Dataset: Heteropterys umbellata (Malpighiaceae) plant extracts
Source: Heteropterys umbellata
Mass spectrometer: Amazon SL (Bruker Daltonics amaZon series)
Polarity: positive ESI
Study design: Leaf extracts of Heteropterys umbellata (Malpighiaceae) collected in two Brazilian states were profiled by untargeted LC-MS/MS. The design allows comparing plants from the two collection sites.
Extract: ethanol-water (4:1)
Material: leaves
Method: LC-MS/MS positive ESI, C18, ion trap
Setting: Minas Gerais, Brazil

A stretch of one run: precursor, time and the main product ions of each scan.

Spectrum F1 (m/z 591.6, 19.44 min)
295.2 ... 100,
329.2 ... 86,
211.0 ... 85,
309.2 ... 84,
269.1 ... 81,
181.1 ... 78,
357.2 ... 74,
253.1 ... 64,
557.2 ... 60,
373.2 ... 59,
369.2 ... 58,
443.2 ... 57,
517.3 ... 56,
255.1 ... 55,
267.1 ... 53,
283.0 ... 51,
371.3 ... 50,
297.1 ... 50,
573.2 ... 46,
311.2 ... 46,
251.1 ... 43,
343.2 ... 41

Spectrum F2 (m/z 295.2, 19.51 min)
223.0 ... 100,
206.6 ... 62,
180.1 ... 62,
237.2 ... 42,
223.3 ... 32,
249.9 ... 25,
180.4 ... 6,
206.9 ... 6

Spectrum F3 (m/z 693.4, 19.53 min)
449.2 ... 100,
251.1 ... 88,
674.3 ... 84,
355.2 ... 84,
281.0 ... 81,
223.0 ... 80,
385.2 ... 77,
561.3 ... 76,
607.2 ... 74,
545.3 ... 72,
267.1 ... 68,
533.3 ... 68,
269.1 ... 67,
619.3 ... 66,
295.3 ... 62,
639.3 ... 61,
210.2 ... 60,
297.9 ... 59,
415.0 ... 57,
579.2 ... 56,
323.2 ... 55,
457.1 ... 55

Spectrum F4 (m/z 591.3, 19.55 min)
251.2 ... 100,
517.3 ... 94,
255.2 ... 77,
345.2 ... 71,
181.1 ... 60,
271.1 ... 58,
267.1 ... 57,
313.1 ... 56,
295.1 ... 54,
237.0 ... 51,
325.1 ... 49,
573.3 ... 47,
329.2 ... 46,
371.2 ... 46,
197.1 ... 45,
283.2 ... 42,
556.2 ... 41,
311.2 ... 41,
533.1 ... 40,
285.1 ... 39,
223.2 ... 38,
269.2 ... 38

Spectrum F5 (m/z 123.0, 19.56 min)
123.3 ... 100,
96.0 ... 1

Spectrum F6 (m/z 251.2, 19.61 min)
193.2 ... 100,
151.7 ... 39,
193.6 ... 12,
152.1 ... 4

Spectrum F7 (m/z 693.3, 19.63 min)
283.0 ... 100,
327.1 ... 95,
657.3 ... 93,
605.3 ... 72,
437.1 ... 60,
635.4 ... 58,
431.2 ... 57,
471.3 ... 52,
457.2 ... 52,
427.2 ... 52,
403.4 ... 47,
353.2 ... 47,
674.3 ... 46,
339.1 ... 46,
477.0 ... 45,
563.4 ... 45,
384.3 ... 44,
552.7 ... 43,
345.2 ... 42,
619.4 ... 41,
385.2 ... 39,
399.3 ... 38

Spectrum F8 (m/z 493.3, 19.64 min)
419.2 ... 100,
345.1 ... 63,
271.0 ... 58,
457.2 ... 58,
434.1 ... 51,
211.2 ... 42,
285.1 ... 35,
195.1 ... 34,
197.0 ... 34,
179.0 ... 29,
475.3 ... 28,
327.1 ... 25,
269.1 ... 25,
442.8 ... 24,
404.4 ... 23,
287.2 ... 23,
420.1 ... 22,
312.3 ... 22,
486.3 ... 21,
440.2 ... 21,
251.1 ... 20,
400.2 ... 20

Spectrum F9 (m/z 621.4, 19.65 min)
197.0 ... 100,
413.1 ... 94,
587.2 ... 89,
398.2 ... 86,
602.3 ... 75,
339.1 ... 73,
588.2 ... 69,
325.1 ... 68,
345.2 ... 67,
603.3 ... 67,
300.1 ... 66,
255.2 ... 64,
225.0 ... 63,
533.1 ... 61,
183.2 ... 60,
251.1 ... 59,
499.1 ... 57,
195.1 ... 56,
506.2 ... 49,
313.1 ... 47,
302.2 ... 47,
415.2 ... 47

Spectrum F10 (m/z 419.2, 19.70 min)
197.1 ... 100,
391.2 ... 76,
271.2 ... 43,
165.3 ... 41,
385.3 ... 37,
338.8 ... 33,
285.1 ... 32,
197.3 ... 31,
137.2 ... 31,
212.8 ... 16,
225.1 ... 16,
345.1 ... 15,
123.2 ... 12,
391.6 ... 9,
197.6 ... 5,
179.0 ... 4,
271.6 ... 4,
385.7 ... 4,
152.8 ... 2

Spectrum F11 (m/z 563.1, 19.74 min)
271.1 ... 100,
341.1 ... 93,
403.3 ... 53,
431.3 ... 49,
357.2 ... 44,
499.2 ... 43,
193.1 ... 42,
489.2 ... 42,
211.0 ... 38,
359.2 ... 38,
207.1 ... 37,
255.2 ... 37,
331.2 ... 36,
267.2 ... 34,
544.2 ... 33,
209.0 ... 32,
345.2 ... 29,
446.7 ... 28,
369.2 ... 27,
283.1 ... 26,
285.2 ... 25,
343.3 ... 25

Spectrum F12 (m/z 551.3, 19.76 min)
347.1 ... 100,
466.1 ... 90,
255.1 ... 61,
285.1 ... 50,
329.1 ... 50,
300.2 ... 47,
271.1 ... 46,
533.3 ... 39,
345.1 ... 39,
343.2 ... 37,
211.1 ... 36,
197.1 ... 34,
359.1 ... 33,
253.1 ... 33,
269.1 ... 32,
477.3 ... 28,
419.3 ... 28,
389.0 ... 25,
403.1 ... 25,
179.1 ... 24,
237.0 ... 24,
519.3 ... 20

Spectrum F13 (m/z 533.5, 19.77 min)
311.1 ... 100,
385.3 ... 89,
181.1 ... 73,
497.2 ... 64,
255.1 ... 59,
341.2 ... 56,
515.4 ... 56,
403.2 ... 55,
211.1 ... 55,
514.2 ... 52,
283.0 ... 51,
413.2 ... 50,
327.2 ... 49,
487.0 ... 47,
343.1 ... 45,
295.1 ... 45,
253.1 ... 45,
499.3 ... 45,
326.2 ... 44,
313.1 ... 44,
271.1 ... 43,
459.2 ... 43

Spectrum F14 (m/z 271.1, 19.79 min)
197.0 ... 100,
183.3 ... 59,
197.4 ... 11,
183.7 ... 8,
239.2 ... 3

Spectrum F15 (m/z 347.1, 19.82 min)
300.1 ... 100,
227.8 ... 86,
127.2 ... 49,
271.9 ... 31,
180.9 ... 21,
109.3 ... 19,
246.1 ... 11,
300.5 ... 10,
228.2 ... 9,
127.6 ... 4,
272.3 ... 3

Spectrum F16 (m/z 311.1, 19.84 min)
165.2 ... 100,
251.9 ... 58,
237.3 ... 36,
169.1 ... 26,
249.2 ... 15,
165.6 ... 12,
137.2 ... 9,
252.3 ... 7

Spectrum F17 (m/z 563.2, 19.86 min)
267.1 ... 100,
283.1 ... 93,
355.2 ... 80,
357.2 ... 66,
343.2 ... 64,
489.3 ... 61,
415.1 ... 61,
271.1 ... 58,
255.2 ... 58,
269.1 ... 53,
475.3 ... 53,
341.2 ... 52,
529.4 ... 50,
251.2 ... 48,
459.2 ... 44,
399.3 ... 43,
227.2 ... 39,
223.1 ... 38,
207.1 ... 37,
297.1 ... 36,
301.1 ... 36,
419.2 ... 36

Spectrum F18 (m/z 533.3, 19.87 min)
515.2 ... 100,
329.1 ... 75,
255.0 ... 65,
497.2 ... 56,
311.1 ... 56,
425.2 ... 46,
301.1 ... 44,
327.1 ... 44,
197.1 ... 43,
235.2 ... 43,
516.3 ... 42,
400.1 ... 41,
403.3 ... 41,
459.3 ... 40,
325.1 ... 38,
460.2 ... 38,
367.3 ... 38,
253.1 ... 37,
271.1 ... 37,
269.1 ... 34,
514.1 ... 34,
456.9 ... 32

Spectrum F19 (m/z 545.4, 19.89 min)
283.1 ... 100,
209.0 ... 77,
297.2 ... 77,
267.0 ... 72,
471.1 ... 67,
341.2 ... 64,
511.3 ... 57,
415.2 ... 50,
411.3 ... 47,
397.1 ... 47,
329.2 ... 47,
513.0 ... 41,
412.1 ... 41,
527.3 ... 40,
526.2 ... 40,
323.0 ... 39,
186.9 ... 38,
159.2 ... 37,
382.2 ... 37,
385.2 ... 36,
485.4 ... 36,
357.1 ... 35

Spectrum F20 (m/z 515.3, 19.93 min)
283.1 ... 100,
435.1 ... 60,
319.1 ... 50,
381.3 ... 48,
344.9 ... 44,
379.2 ... 30,
342.8 ... 23,
227.1 ... 21,
341.2 ... 21,
469.2 ... 16,
435.4 ... 13,
300.9 ... 11,
283.5 ... 11,
305.1 ... 8,
277.9 ... 7,
443.3 ... 7,
372.2 ... 7,
319.5 ... 6,
381.7 ... 6,
347.2 ... 5,
345.3 ... 5,
225.1 ... 5

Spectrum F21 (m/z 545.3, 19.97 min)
255.1 ... 100,
283.0 ... 88,
251.1 ... 81,
339.1 ... 55,
270.9 ... 53,
526.3 ... 50,
197.1 ... 49,
252.3 ... 49,
397.2 ... 49,
181.1 ... 46,
311.3 ... 44,
513.3 ... 40,
485.2 ... 38,
227.1 ... 38,
267.1 ... 37,
341.1 ... 36,
373.1 ... 35,
499.1 ... 35,
491.2 ... 34,
209.2 ... 33,
414.2 ... 33,
268.1 ... 33

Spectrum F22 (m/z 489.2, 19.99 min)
283.1 ... 100,
471.3 ... 77,
267.1 ... 72,
209.1 ... 69,
269.1 ... 55,
415.2 ... 54,
341.2 ... 48,
255.1 ... 45,
197.0 ... 43,
207.1 ... 42,
271.1 ... 38,
470.2 ... 34,
329.1 ... 32,
400.0 ... 31,
253.1 ... 31,
453.2 ... 27,
193.0 ... 24,
472.2 ... 23,
239.2 ... 23,
357.2 ... 21,
286.1 ... 20,
401.2 ... 19

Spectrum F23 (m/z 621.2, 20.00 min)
209.1 ... 100,
267.1 ... 99,
533.2 ... 91,
401.2 ... 90,
329.1 ... 90,
269.1 ... 88,
517.3 ... 87,
267.9 ... 85,
586.3 ... 84,
491.1 ... 82,
270.9 ... 79,
251.0 ... 78,
339.1 ... 76,
413.2 ... 75,
195.1 ... 74,
255.0 ... 72,
499.2 ... 71,
313.1 ... 71,
343.1 ... 69,
228.0 ... 68,
429.3 ... 65,
385.3 ... 60

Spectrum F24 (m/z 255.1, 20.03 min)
180.9 ... 100,
134.4 ... 49,
196.1 ... 48,
138.2 ... 12,
181.3 ... 11,
196.4 ... 4,
134.8 ... 4

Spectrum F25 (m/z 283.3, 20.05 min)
209.1 ... 100,
124.3 ... 96,
122.2 ... 84,
137.2 ... 49,
166.1 ... 44,
124.7 ... 11,
122.6 ... 10,
209.5 ... 10,
137.6 ... 6,
166.4 ... 4

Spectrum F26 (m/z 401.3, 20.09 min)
327.2 ... 100,
383.2 ... 76,
137.2 ... 57,
181.0 ... 47,
123.3 ... 42,
213.1 ... 41,
238.1 ... 40,
365.1 ... 37,
271.0 ... 35,
354.1 ... 30,
197.1 ... 27,
340.2 ... 27,
313.2 ... 27,
211.0 ... 27,
253.0 ... 27,
328.2 ... 26,
372.2 ... 26,
263.2 ... 24,
336.2 ... 24,
280.1 ... 23,
314.0 ... 23,
337.3 ... 21

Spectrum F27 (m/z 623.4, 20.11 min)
359.2 ... 100,
211.1 ... 84,
255.1 ... 81,
271.0 ... 72,
476.0 ... 57,
389.0 ... 49,
279.2 ... 48,
401.2 ... 47,
341.1 ... 46,
417.2 ... 46,
343.2 ... 41,
317.1 ... 40,
402.1 ... 40,
399.3 ... 40,
327.2 ... 40,
588.3 ... 38,
548.2 ... 36,
439.2 ... 34,
549.4 ... 34,
477.2 ... 33,
403.2 ... 33,
311.1 ... 33

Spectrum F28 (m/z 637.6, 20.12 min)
619.4 ... 100,
341.2 ... 98,
563.2 ... 61,
209.1 ... 44,
283.0 ... 38,
397.1 ... 38,
271.2 ... 36,
417.4 ... 36,
371.1 ... 36,
324.0 ... 35,
330.2 ... 35,
281.2 ... 33,
432.0 ... 32,
549.4 ... 32,
545.1 ... 30,
227.0 ... 29,
619.7 ... 28,
329.2 ... 28,
211.2 ... 28,
396.2 ... 27,
325.1 ... 26,
357.2 ... 25

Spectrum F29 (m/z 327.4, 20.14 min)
282.1 ... 100,
252.9 ... 85,
197.2 ... 57,
300.1 ... 56,
268.1 ... 47,
138.2 ... 36,
282.5 ... 10,
253.4 ... 10,
300.5 ... 7,
197.6 ... 5,
268.4 ... 5

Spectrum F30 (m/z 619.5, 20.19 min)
256.1 ... 100,
481.1 ... 85,
221.1 ... 76,
604.4 ... 68,
537.9 ... 57,
262.3 ... 57,
337.2 ... 45,
600.7 ... 38,
383.2 ... 24,
345.9 ... 23,
263.1 ... 23,
497.2 ... 21,
256.5 ... 13,
481.5 ... 11,
221.5 ... 10,
604.8 ... 8,
538.3 ... 6,
619.1 ... 5

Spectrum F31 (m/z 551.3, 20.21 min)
477.2 ... 100,
255.1 ... 90,
313.2 ... 70,
431.3 ... 66,
403.0 ... 65,
271.1 ... 62,
459.3 ... 54,
541.5 ... 53,
269.1 ... 51,
343.2 ... 49,
420.1 ... 48,
329.1 ... 42,
181.1 ... 40,
325.2 ... 38,
250.0 ... 38,
256.1 ... 38,
321.2 ... 37,
285.1 ... 37,
518.4 ... 36,
199.1 ... 34,
311.1 ... 33,
514.7 ... 32

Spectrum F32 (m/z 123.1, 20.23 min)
123.3 ... 100,
122.3 ... 14

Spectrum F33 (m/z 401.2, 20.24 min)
327.1 ... 100,
383.1 ... 77,
211.1 ... 76,
197.0 ... 74,
137.3 ... 70,
313.1 ... 55,
251.1 ... 53,
401.1 ... 51,
312.1 ... 44,
267.0 ... 44,
253.2 ... 43,
343.2 ... 39,
264.2 ... 39,
177.1 ... 37,
123.2 ... 37,
193.1 ... 34,
271.3 ... 33,
341.9 ... 31,
343.8 ... 29,
341.0 ... 28,
249.1 ... 28,
122.4 ... 27

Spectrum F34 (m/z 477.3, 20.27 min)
197.1 ... 100,
269.2 ... 92,
329.2 ... 88,
271.1 ... 42,
345.2 ... 41,
346.3 ... 41,
403.2 ... 35,
255.1 ... 27,
443.2 ... 22,
343.1 ... 21,
238.1 ... 17,
347.2 ... 17,
361.1 ... 11,
329.6 ... 11,
197.5 ... 11,
269.6 ... 10,
419.2 ... 9,
179.1 ... 8,
403.5 ... 7,
345.6 ... 6,
271.5 ... 5,
252.8 ... 4

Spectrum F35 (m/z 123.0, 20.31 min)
123.3 ... 100,
122.3 ... 17

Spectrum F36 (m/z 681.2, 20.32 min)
607.3 ... 100,
459.3 ... 71,
477.1 ... 67,
501.3 ... 64,
419.2 ... 56,
385.1 ... 49,
399.2 ... 48,
403.1 ... 47,
359.1 ... 46,
373.1 ... 43,
255.0 ... 39,
285.1 ... 38,
327.2 ... 38,
663.4 ... 38,
267.2 ... 35,
307.2 ... 34,
519.3 ... 34,
375.2 ... 34,
417.1 ... 32,
441.4 ... 30,
209.0 ... 29,
489.2 ... 29

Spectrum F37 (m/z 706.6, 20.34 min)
265.0 ... 100,
385.3 ... 89,
271.1 ... 64,
487.1 ... 56,
529.2 ... 54,
501.3 ... 51,
399.2 ... 45,
280.0 ... 44,
693.5 ... 41,
669.1 ... 41,
473.2 ... 41,
263.1 ... 41,
400.3 ... 37,
371.1 ... 36,
197.0 ... 36,
367.3 ... 36,
412.3 ... 36,
341.2 ... 35,
369.1 ... 34,
585.2 ... 34,
357.1 ... 34,
255.0 ... 33

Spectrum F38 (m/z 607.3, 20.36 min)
271.2 ... 100,
252.2 ... 94,
360.9 ... 71,
226.8 ... 35,
403.3 ... 29,
271.6 ... 11,
252.6 ... 9,
361.3 ... 9,
285.1 ... 3

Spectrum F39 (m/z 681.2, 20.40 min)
255.1 ... 100,
549.2 ... 77,
269.1 ... 74,
459.2 ... 73,
346.2 ... 68,
327.2 ... 68,
345.2 ... 66,
211.1 ... 54,
533.2 ... 52,
295.1 ... 49,
251.0 ... 46,
189.2 ... 46,
311.3 ... 45,
329.2 ... 41,
510.2 ... 38,
291.1 ... 34,
622.8 ... 33,
477.1 ... 32,
551.3 ... 32,
359.3 ... 31,
494.2 ... 31,
283.1 ... 31

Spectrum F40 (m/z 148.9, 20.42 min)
149.1 ... 100,
147.2 ... 2,
131.1 ... 2,
139.7 ... 1

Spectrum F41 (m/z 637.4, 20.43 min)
601.2 ... 100,
209.1 ... 87,
563.2 ... 68,
619.3 ... 60,
283.1 ... 58,
429.2 ... 58,
255.1 ... 52,
345.1 ... 51,
603.3 ... 46,
627.3 ... 43,
383.1 ... 41,
329.3 ... 41,
357.2 ... 41,
339.2 ... 40,
489.3 ... 40,
251.2 ... 39,
281.1 ... 39,
301.1 ... 39,
267.2 ... 37,
399.2 ... 33,
533.3 ... 32,
349.1 ... 32

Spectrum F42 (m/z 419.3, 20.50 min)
271.1 ... 100,
345.2 ... 56,
255.1 ... 47,
383.1 ... 39,
179.1 ... 30,
419.2 ... 22,
331.3 ... 22,
195.1 ... 20,
360.2 ... 20,
212.9 ... 18,
253.2 ... 17,
305.2 ... 17,
251.0 ... 16,
359.7 ... 16,
137.2 ... 16,
123.1 ... 15,
193.0 ... 14,
271.5 ... 13,
256.1 ... 13,
401.2 ... 11,
289.2 ... 11,
119.6 ... 11

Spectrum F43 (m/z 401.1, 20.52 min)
253.0 ... 100,
271.0 ... 92,
267.1 ... 82,
255.1 ... 77,
213.1 ... 63,
313.2 ... 60,
337.2 ... 50,
211.0 ... 49,
128.6 ... 46,
383.2 ... 45,
197.0 ... 43,
123.3 ... 43,
269.1 ... 42,
251.0 ... 42,
365.3 ... 41,
327.2 ... 40,
283.2 ... 38,
337.8 ... 34,
267.9 ... 32,
169.2 ... 32,
249.2 ... 32,
194.1 ... 29

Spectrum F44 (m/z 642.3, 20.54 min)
271.1 ... 100,
285.2 ... 74,
359.2 ... 63,
329.2 ... 46,
605.1 ... 45,
197.1 ... 40,
419.2 ... 39,
433.1 ... 39,
349.1 ... 39,
608.4 ... 39,
623.4 ... 37,
218.9 ... 37,
345.1 ... 36,
237.0 ... 35,
609.4 ... 34,
449.1 ... 32,
356.0 ... 31,
509.3 ... 29,
344.2 ... 29,
606.8 ... 29,
465.2 ... 29,
409.3 ... 28

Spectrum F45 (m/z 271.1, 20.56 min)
123.2 ... 100,
239.1 ... 83,
197.1 ... 67,
195.9 ... 44,
212.9 ... 14,
123.6 ... 10,
197.5 ... 8,
239.4 ... 6,
227.8 ... 5,
196.3 ... 4

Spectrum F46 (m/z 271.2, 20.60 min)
239.0 ... 100,
123.2 ... 56,
196.9 ... 47,
164.9 ... 29,
239.9 ... 19,
239.4 ... 14,
197.2 ... 8,
251.8 ... 6,
123.6 ... 5

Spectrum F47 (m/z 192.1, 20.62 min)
192.1 ... 100,
192.5 ... 21,
173.1 ... 3,
163.2 ... 3,
133.2 ... 3,
190.3 ... 1,
145.2 ... 1,
175.1 ... 1

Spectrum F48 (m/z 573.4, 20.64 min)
284.1 ... 100,
440.7 ... 98,
265.2 ... 98,
205.0 ... 91,
342.2 ... 89,
411.2 ... 86,
311.1 ... 81,
351.2 ... 79,
367.1 ... 77,
251.1 ... 76,
323.2 ... 66,
271.0 ... 64,
439.5 ... 60,
554.2 ... 60,
337.2 ... 58,
341.1 ... 57,
381.1 ... 57,
365.1 ... 55,
521.3 ... 54,
539.1 ... 53,
485.1 ... 52,
471.4 ... 50

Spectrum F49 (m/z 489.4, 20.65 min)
471.3 ... 100,
470.2 ... 58,
283.1 ... 54,
415.1 ... 49,
341.2 ... 47,
209.1 ... 42,
237.1 ... 41,
255.1 ... 41,
357.2 ... 41,
327.2 ... 40,
269.1 ... 36,
211.1 ... 34,
325.2 ... 33,
271.1 ... 32,
323.1 ... 32,
281.0 ... 32,
284.1 ... 29,
473.2 ... 28,
471.6 ... 28,
329.1 ... 27,
364.2 ... 27,
472.2 ... 26

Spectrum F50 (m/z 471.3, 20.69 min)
382.3 ... 100,
383.2 ... 99,
351.1 ... 86,
227.1 ... 81,
201.1 ... 62,
166.1 ... 60,
205.1 ... 58,
396.3 ... 53,
435.2 ... 49,
425.4 ... 46,
453.2 ... 40,
448.9 ... 39,
385.3 ... 32,
243.2 ... 30,
424.1 ... 28,
443.1 ... 28,
239.1 ... 18,
155.5 ... 18,
274.2 ... 17,
177.1 ... 12,
383.6 ... 12,
382.7 ... 11

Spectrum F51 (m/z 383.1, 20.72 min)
383.2 ... 100,
324.1 ... 71,
365.2 ... 58,
293.0 ... 48,
325.2 ... 43,
309.2 ... 43,
364.2 ... 37,
251.2 ... 32,
334.1 ... 27,
295.3 ... 26,
239.0 ... 25,
177.2 ... 24,
337.1 ... 24,
323.1 ... 23,
287.2 ... 22,
225.1 ... 22,
260.1 ... 22,
277.2 ... 19,
135.8 ... 19,
347.1 ... 18,
284.1 ... 18,
209.1 ... 18

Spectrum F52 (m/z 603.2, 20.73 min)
585.3 ... 100,
529.3 ... 94,
399.1 ... 88,
567.3 ... 88,
383.3 ... 68,
209.1 ... 57,
397.2 ... 56,
373.2 ... 54,
261.9 ... 52,
297.3 ... 47,
269.1 ... 47,
569.3 ... 47,
255.0 ... 46,
296.2 ... 44,
515.3 ... 43,
557.3 ... 42,
211.1 ... 42,
271.2 ... 41,
357.2 ... 38,
282.2 ... 37,
365.2 ... 37,
443.3 ... 34

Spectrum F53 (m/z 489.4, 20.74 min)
471.2 ... 100,
470.2 ... 69,
283.1 ... 57,
251.2 ... 52,
255.0 ... 50,
209.0 ... 45,
329.1 ... 45,
341.1 ... 43,
357.1 ... 42,
193.2 ... 41,
197.0 ... 39,
267.1 ... 37,
281.1 ... 34,
297.1 ... 33,
457.2 ... 32,
342.1 ... 32,
397.2 ... 28,
269.1 ... 28,
453.2 ... 27,
265.0 ... 27,
285.1 ... 26,
271.1 ... 23

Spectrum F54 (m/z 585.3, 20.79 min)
567.3 ... 100,
347.2 ... 65,
271.2 ... 46,
453.1 ... 29,
567.7 ... 11,
347.6 ... 6,
271.6 ... 4

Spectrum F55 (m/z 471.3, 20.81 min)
453.2 ... 100,
435.2 ... 34,
311.1 ... 18,
444.3 ... 14,
365.2 ... 13,
409.3 ... 13,
435.4 ... 12,
453.6 ... 12,
414.2 ... 11,
151.3 ... 9,
337.2 ... 8,
224.8 ... 8,
403.9 ... 7,
325.2 ... 5,
428.9 ... 5,
187.2 ... 4,
333.1 ... 4,
387.9 ... 4,
369.3 ... 3,
425.2 ... 3,
311.5 ... 2

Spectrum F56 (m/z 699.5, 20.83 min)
419.1 ... 100,
329.1 ... 86,
271.1 ... 78,
343.1 ... 77,
417.4 ... 66,
500.3 ... 63,
625.3 ... 60,
399.1 ... 59,
388.6 ... 54,
357.1 ... 54,
346.2 ... 53,
293.1 ... 53,
440.9 ... 52,
311.0 ... 50,
345.3 ... 49,
265.2 ... 49,
359.2 ... 48,
283.1 ... 46,
295.1 ... 46,
433.2 ... 46,
285.3 ... 45,
665.4 ... 43

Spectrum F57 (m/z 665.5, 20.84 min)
371.2 ... 100,
385.2 ... 95,
591.4 ... 90,
386.2 ... 85,
343.1 ... 76,
312.2 ... 74,
271.1 ... 74,
647.4 ... 71,
247.2 ... 71,
383.2 ... 70,
329.3 ... 70,
535.3 ... 69,
359.1 ... 69,
267.1 ... 65,
311.1 ... 64,
251.1 ... 59,
632.5 ... 54,
517.3 ... 54,
361.2 ... 54,
384.2 ... 50,
279.2 ... 50,
269.1 ... 48

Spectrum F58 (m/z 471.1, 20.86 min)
453.3 ... 100,
209.1 ... 71,
283.2 ... 67,
311.1 ... 47,
251.1 ... 40,
323.2 ... 40,
397.2 ... 39,
383.2 ... 35,
341.1 ... 32,
223.1 ... 28,
169.1 ... 25,
295.2 ... 23,
181.1 ... 22,
196.1 ... 22,
281.1 ... 21,
339.2 ... 19,
452.3 ... 18,
393.1 ... 17,
175.1 ... 17,
193.2 ... 15,
197.1 ... 15,
211.2 ... 15

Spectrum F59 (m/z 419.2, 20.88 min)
345.1 ... 100,
327.2 ... 73,
251.1 ... 63,
178.9 ... 18,
345.5 ... 11,
327.6 ... 7,
251.4 ... 5

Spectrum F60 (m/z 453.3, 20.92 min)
237.3 ... 100,
165.3 ... 78,
167.9 ... 59,
287.2 ... 47,
147.2 ... 30,
406.2 ... 26,
359.2 ... 20,
435.3 ... 19,
176.9 ... 12,
269.3 ... 11,
237.7 ... 11,
165.7 ... 10,
425.3 ... 7,
168.4 ... 7,
215.3 ... 6,
287.6 ... 5,
223.3 ... 5,
224.2 ... 4,
147.6 ... 3,
406.6 ... 2

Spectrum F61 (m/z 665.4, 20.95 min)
271.1 ... 100,
399.2 ... 56,
515.2 ... 55,
591.3 ... 55,
295.2 ... 52,
309.2 ... 51,
345.1 ... 47,
443.2 ... 43,
459.3 ... 42,
223.1 ... 41,
343.3 ... 38,
337.1 ... 37,
385.3 ... 36,
535.3 ... 36,
327.1 ... 36,
371.1 ... 35,
325.1 ... 35,
505.2 ... 33,
403.1 ... 32,
269.1 ... 30,
476.3 ... 29,
627.5 ... 29

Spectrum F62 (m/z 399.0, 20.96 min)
380.3 ... 100,
209.0 ... 88,
381.2 ... 68,
341.2 ... 57,
193.0 ... 44,
325.2 ... 41,
329.1 ... 40,
397.2 ... 40,
362.1 ... 37,
354.2 ... 35,
239.2 ... 35,
169.2 ... 30,
311.1 ... 29,
255.2 ... 29,
380.7 ... 24,
295.5 ... 24,
259.2 ... 24,
125.2 ... 21,
356.9 ... 20,
366.2 ... 20,
141.2 ... 20,
335.1 ... 20

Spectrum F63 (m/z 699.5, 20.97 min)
251.0 ... 100,
211.1 ... 76,
283.2 ... 73,
345.1 ... 66,
494.2 ... 65,
567.2 ... 58,
464.2 ... 56,
237.2 ... 55,
343.0 ... 54,
381.3 ... 53,
383.1 ... 52,
582.8 ... 52,
359.2 ... 51,
329.2 ... 51,
353.3 ... 50,
375.2 ... 50,
425.2 ... 49,
239.2 ... 48,
403.1 ... 47,
499.1 ... 46,
535.2 ... 46,
379.2 ... 45
